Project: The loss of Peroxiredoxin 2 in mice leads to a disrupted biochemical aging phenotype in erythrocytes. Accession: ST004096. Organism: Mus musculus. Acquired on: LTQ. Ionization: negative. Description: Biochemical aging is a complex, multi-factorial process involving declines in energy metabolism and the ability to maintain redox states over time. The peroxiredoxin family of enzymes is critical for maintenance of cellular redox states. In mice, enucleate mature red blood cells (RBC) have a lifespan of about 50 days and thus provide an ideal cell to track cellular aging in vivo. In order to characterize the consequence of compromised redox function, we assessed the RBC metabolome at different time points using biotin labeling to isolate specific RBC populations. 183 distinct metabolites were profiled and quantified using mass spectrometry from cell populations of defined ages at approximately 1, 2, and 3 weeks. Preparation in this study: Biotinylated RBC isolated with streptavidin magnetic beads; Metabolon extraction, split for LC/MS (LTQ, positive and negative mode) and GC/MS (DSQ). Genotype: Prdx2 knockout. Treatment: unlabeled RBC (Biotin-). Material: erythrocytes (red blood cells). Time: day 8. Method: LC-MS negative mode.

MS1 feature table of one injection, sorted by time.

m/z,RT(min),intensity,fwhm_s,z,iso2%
298.4,5.77,8.8e3,7,-,-
358.3,5.77,8.3e3,2,-,-
196.1,5.77,6.9e3,7,-,-
867.4,5.77,6.7e3,5,-,-
683.8,5.77,5.9e3,4,-,-
503.5,5.77,4.1e3,5,-,-
655.7,5.77,3.9e3,5,-,-
494.5,5.77,3.4e3,2,-,-
746.5,5.78,1.4e4,9,-,-
691.1,5.78,1.1e4,6,-,-
864.1,5.78,1.1e4,4,-,-
569.9,5.78,9.8e3,12,-,-
497.8,5.78,7.6e3,5,-,-
521.5,5.78,7.5e3,3,-,-
708.3,5.78,4.9e3,3,-,-
387.4,5.78,4.1e3,3,-,-
658.0,5.78,3.4e3,3,-,-
644.6,5.78,1.1e4,8,-,-
392.2,5.78,9.9e3,12,-,-
537.5,5.78,8.0e3,4,-,-
737.3,5.78,7.4e3,8,-,-
722.6,5.78,7.3e3,5,-,-
841.7,5.78,6.1e3,4,-,-
520.5,5.78,6.0e3,13,-,-
861.9,5.79,1.6e4,3,-,-
645.7,5.79,1.5e4,28,-,-
627.4,5.79,1.4e4,8,-,-
511.0,5.79,8.6e3,1,-,-
338.5,5.79,7.1e3,5,-,-
412.8,5.79,6.9e3,4,-,-
743.4,5.79,6.8e3,4,-,-
467.3,5.79,6.8e3,3,-,-
682.9,5.79,6.3e3,3,-,-
422.5,5.79,6.3e3,5,-,-
878.5,5.79,5.9e3,9,-,-
111.1,5.79,5.9e3,5,-,-
689.3,5.79,5.9e3,3,-,-
415.2,5.79,5.8e3,4,-,-
484.0,5.79,5.7e3,4,-,-
291.3,5.79,5.3e3,8,-,-
688.6,5.79,5.2e3,3,-,-
510.1,5.79,5.0e3,2,-,-
640.6,5.79,4.2e3,5,-,-
702.8,5.79,4.0e3,4,-,-
416.4,5.79,3.2e3,3,-,-
231.2,5.80,1.4e4,2,-,-
236.3,5.80,1.1e4,5,-,-
244.2,5.80,8.2e3,11,-,-
505.5,5.80,8.2e3,5,-,-
815.8,5.80,7.4e3,5,-,-
501.3,5.80,6.4e3,4,-,-
395.4,5.80,6.3e3,8,-,-
542.4,5.80,6.1e3,4,-,-
750.5,5.80,5.2e3,2,-,-
203.1,5.80,5.1e3,14,-,-
216.4,5.80,4.8e3,6,-,-
386.9,5.80,4.6e3,5,-,-
828.3,5.80,4.2e3,7,-,-
577.6,5.80,4.1e3,2,-,-
515.7,5.80,3.0e3,3,-,-
392.6,5.80,1.2e4,14,-,-
327.2,5.80,1.1e4,9,-,-
506.4,5.80,1.1e4,4,-,-
695.4,5.80,8.9e3,5,-,-
676.7,5.80,7.6e3,2,-,-
116.1,5.80,7.3e3,3,-,-
383.2,5.80,6.7e3,4,-,-
174.2,5.80,6.5e3,10,-,-
843.6,5.80,6.0e3,6,-,-
237.2,5.80,5.6e3,9,-,-
895.2,5.80,5.2e3,7,-,-
140.2,5.80,4.4e3,9,-,-
710.3,5.81,1.5e4,2,-,-
667.6,5.81,1.0e4,6,1,-
497.1,5.81,8.9e3,2,-,-
682.1,5.81,8.6e3,4,-,-
474.6,5.81,8.2e3,14,-,-
817.3,5.81,7.9e3,10,-,-
694.6,5.81,7.8e3,4,-,-
704.7,5.81,4.8e3,6,-,-
361.4,5.81,4.1e3,3,-,-
656.8,5.81,3.4e3,4,-,-
385.5,5.81,2.6e3,2,-,-
681.4,5.82,1.0e4,5,-,-
410.7,5.82,8.2e3,4,-,-
496.4,5.82,7.0e3,4,-,-
234.2,5.82,6.7e3,4,-,-
264.3,5.82,5.8e3,5,-,-
438.8,5.82,5.3e3,3,-,-
272.4,5.82,4.6e3,3,-,-
233.2,5.82,1.4e4,6,-,-
398.8,5.82,1.3e4,8,-,-
868.1,5.82,9.1e3,11,-,-
731.4,5.82,8.7e3,4,-,-
658.8,5.82,6.8e3,4,-,-
451.4,5.82,6.7e3,2,-,-
497.5,5.82,5.9e3,4,-,-
677.3,5.82,5.3e3,3,-,-
493.3,5.82,4.5e3,5,-,-
692.4,5.83,1.3e4,5,-,-
258.5,5.83,1.0e4,7,-,-
193.2,5.83,7.3e3,13,-,-
430.0,5.83,6.7e3,4,-,-
248.3,5.83,6.0e3,11,-,-
687.0,5.83,5.3e3,3,-,-
652.9,5.83,5.2e3,3,-,-
641.5,5.83,4.8e3,3,-,-
217.2,5.83,4.8e3,2,-,-
566.6,5.83,4.0e3,4,-,-
376.4,5.83,3.9e3,11,-,-
428.1,5.83,3.6e3,3,-,-
780.9,5.83,3.5e3,5,-,-
830.7,5.84,1.6e4,3,-,-
301.2,5.84,1.3e4,6,-,-
425.5,5.84,7.8e3,4,-,-
393.4,5.84,7.3e3,12,-,-
691.6,5.84,6.9e3,2,-,-
676.3,5.84,6.0e3,2,-,-
687.7,5.84,5.3e3,4,-,-
218.1,5.84,5.1e3,5,-,-
901.6,5.84,4.4e3,6,-,-
751.5,5.84,4.3e3,8,-,-
654.2,5.84,3.5e3,3,-,-
274.2,5.84,2.9e3,2,-,-
799.4,5.84,2.2e3,4,-,-
354.8,5.85,9.4e3,10,-,-
680.5,5.85,8.3e3,14,-,-
739.3,5.85,7.8e3,4,-,-
324.5,5.85,6.8e3,5,-,-
410.3,5.85,5.8e3,3,-,-
421.3,5.85,5.6e3,2,-,-
224.2,5.85,4.1e3,8,-,-
705.4,5.85,3.9e3,5,-,-
866.3,5.85,3.8e3,2,-,-
919.1,5.85,3.5e3,2,-,-
663.7,5.85,1.2e4,26,-,-
618.5,5.85,1.1e4,2,-,-
367.0,5.85,1.1e4,3,-,-
420.0,5.85,9.4e3,7,-,-
894.1,5.85,8.2e3,7,-,-
554.3,5.85,6.7e3,3,-,-
413.1,5.85,6.5e3,10,-,-
504.9,5.85,4.5e3,2,-,-
536.3,5.85,4.0e3,5,-,-
847.5,5.86,1.5e4,6,1,-
349.7,5.86,1.5e4,2,-,-
872.3,5.86,1.5e4,17,-,-
693.8,5.86,9.0e3,3,-,-
844.2,5.86,7.9e3,7,-,-
441.3,5.86,7.8e3,5,-,-
374.5,5.86,7.6e3,10,-,-
721.9,5.86,7.0e3,4,-,-
142.3,5.86,6.2e3,5,-,-
453.4,5.86,4.8e3,3,-,-
380.4,5.86,4.6e3,21,-,-
628.4,5.86,3.3e3,2,-,-
120.2,5.87,1.1e4,30,-,-
328.4,5.87,9.1e3,7,-,-
619.8,5.87,9.0e3,5,-,-
740.7,5.87,5.7e3,3,-,-
275.1,5.87,4.1e3,7,-,-
545.5,5.87,3.3e3,7,-,-
830.3,5.87,1.4e4,5,-,-
839.6,5.87,9.2e3,4,1,-
883.5,5.87,8.6e3,6,-,-
411.5,5.87,8.4e3,4,-,-
706.2,5.87,6.8e3,8,-,-
336.3,5.87,5.5e3,3,-,-
638.7,5.88,8.3e3,9,-,-
397.4,5.88,8.0e3,7,-,-
414.0,5.88,6.3e3,4,-,-
909.1,5.88,5.9e3,5,-,-
735.5,5.88,5.5e3,7,-,-
342.7,5.88,5.3e3,6,-,-
260.0,5.88,4.4e3,5,-,-
792.6,5.89,1.2e4,13,-,-
295.3,5.89,1.2e4,8,-,-
481.5,5.89,9.4e3,3,-,-
679.6,5.89,7.7e3,5,-,-
842.3,5.89,7.4e3,14,-,-
408.3,5.89,6.8e3,5,-,-
399.8,5.89,6.6e3,3,-,-
452.7,5.89,6.3e3,3,-,-
360.4,5.89,5.7e3,20,-,-
795.6,5.89,4.8e3,5,-,-
105.9,5.89,1.4e4,2,-,-
709.7,5.89,8.2e3,3,-,-
315.4,5.89,7.0e3,10,-,-
370.9,5.89,6.2e3,3,-,-
482.5,5.89,5.4e3,4,-,-
682.5,5.89,4.8e3,11,-,-
496.7,5.89,4.7e3,3,-,-
745.4,5.89,4.3e3,3,-,-
335.4,5.89,3.3e3,3,-,-
845.6,5.90,1.7e4,3,-,-
888.2,5.90,1.3e4,7,-,-
838.5,5.90,1.3e4,10,-,-
505.8,5.90,1.1e4,9,-,-
524.5,5.90,1.0e4,1,-,-
661.7,5.90,8.7e3,16,-,-
